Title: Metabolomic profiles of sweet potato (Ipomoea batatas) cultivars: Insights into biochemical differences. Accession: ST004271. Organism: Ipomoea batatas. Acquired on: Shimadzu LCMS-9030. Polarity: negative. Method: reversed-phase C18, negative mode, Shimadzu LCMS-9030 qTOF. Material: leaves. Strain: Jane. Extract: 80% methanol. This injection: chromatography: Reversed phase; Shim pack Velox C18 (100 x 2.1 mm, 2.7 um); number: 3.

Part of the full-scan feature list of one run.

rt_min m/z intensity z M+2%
7.45 481.602 1.0e3 - -
7.45 557.035 3.2e3 - -
7.45 556.838 3.2e3 - -
7.45 657.212 1.4e3 - -
7.46 481.390 3.9e3 - -
7.46 555.527 3.8e3 - -
7.46 556.859 3.0e3 - -
7.46 556.110 2.9e3 - -
7.46 555.842 1.2e3 - -
7.46 819.528 1.9e3 - -
7.46 554.948 1.4e3 - -
7.46 531.274 1.1e3 - -
7.47 446.203 2.3e3 - -
7.47 445.389 2.2e3 - -
7.47 555.940 2.1e3 - -
7.47 482.379 2.0e3 - -
7.47 573.295 1.2e3 - -
7.47 557.693 1.1e3 - -
7.47 545.273 1.0e3 - -
7.48 556.004 2.9e3 - -
7.48 545.289 2.7e3 - -
7.48 709.218 1.3e3 - -
7.48 481.440 1.1e3 - -
7.48 613.244 1.1e3 - -
7.48 555.852 2.2e3 - -
7.48 837.485 1.4e3 - -
7.49 556.389 2.6e3 - -
7.49 445.836 1.9e3 - -
7.49 278.155 1.8e3 - -
7.49 446.128 1.1e3 - -
7.49 566.347 3.7e3 1 -
7.49 481.768 1.6e3 - -
7.49 445.743 1.4e3 - -
7.49 966.586 1.2e3 - -
7.50 553.269 1.1e3 - -
7.50 555.561 2.7e3 - -
7.50 447.541 1.8e3 1 -
7.50 445.947 1.7e3 - -
7.50 445.462 1.2e3 - -
7.50 446.200 2.3e3 - -
7.50 546.283 1.1e3 - -
7.51 446.098 2.1e3 - -
7.51 481.961 1.3e3 - -
7.51 558.520 1.3e3 - -
7.51 443.224 1.1e3 - -
7.51 445.972 2.6e3 - -
7.51 481.757 2.2e3 - -
7.51 481.158 2.1e3 3 -
7.51 482.486 1.5e3 - -
7.51 447.372 1.3e3 - -
7.51 546.296 1.1e3 - -
7.52 915.505 1.7e3 - -
7.52 445.762 3.2e3 - -
7.52 482.136 1.6e3 - -
7.52 445.149 1.4e3 - -
7.53 326.188 4.3e3 - -
7.53 481.412 4.0e3 - -
7.53 555.536 2.5e3 - -
7.53 545.288 2.5e3 - -
7.53 481.870 2.4e3 - -
7.53 327.183 1.6e3 - -
7.53 557.743 1.3e3 - -
7.53 576.180 1.2e3 - -
7.53 481.201 3.0e3 - -
7.53 579.189 2.2e3 - -
7.53 521.162 1.5e3 - -
7.53 353.249 1.5e3 - -
7.53 555.973 2.5e3 - -
7.53 557.394 2.5e3 - -
7.53 482.490 1.7e3 - -
7.53 481.830 1.5e3 - -
7.54 557.162 3.5e3 - -
7.54 481.898 2.1e3 - -
7.54 481.610 2.1e3 - -
7.54 445.388 3.2e3 - -
7.54 481.751 2.0e3 - -
7.54 482.045 1.9e3 - -
7.54 482.188 1.9e3 - -
7.54 481.218 1.7e3 - -
7.54 481.542 1.4e3 - -
7.54 481.447 1.2e3 - -
7.55 481.480 1.9e3 - -
7.55 482.620 1.5e3 3 -
7.55 555.529 3.0e3 - -
7.55 481.803 2.4e3 - -
7.55 482.828 1.7e3 2 -
7.55 481.585 1.7e3 3 -
7.55 482.887 1.7e3 - -
7.55 445.990 1.3e3 - -
7.55 445.450 1.2e3 - -
7.55 482.412 2.9e3 3 -
7.55 445.960 1.2e3 - -
7.56 557.417 3.0e3 - -
7.56 482.675 1.6e3 - -
7.56 482.124 1.6e3 - -
7.56 481.656 1.2e3 - -
7.56 446.137 1.2e3 - -
7.56 481.163 3.4e3 - -
7.56 482.566 1.9e3 - -
7.56 482.075 1.6e3 - -
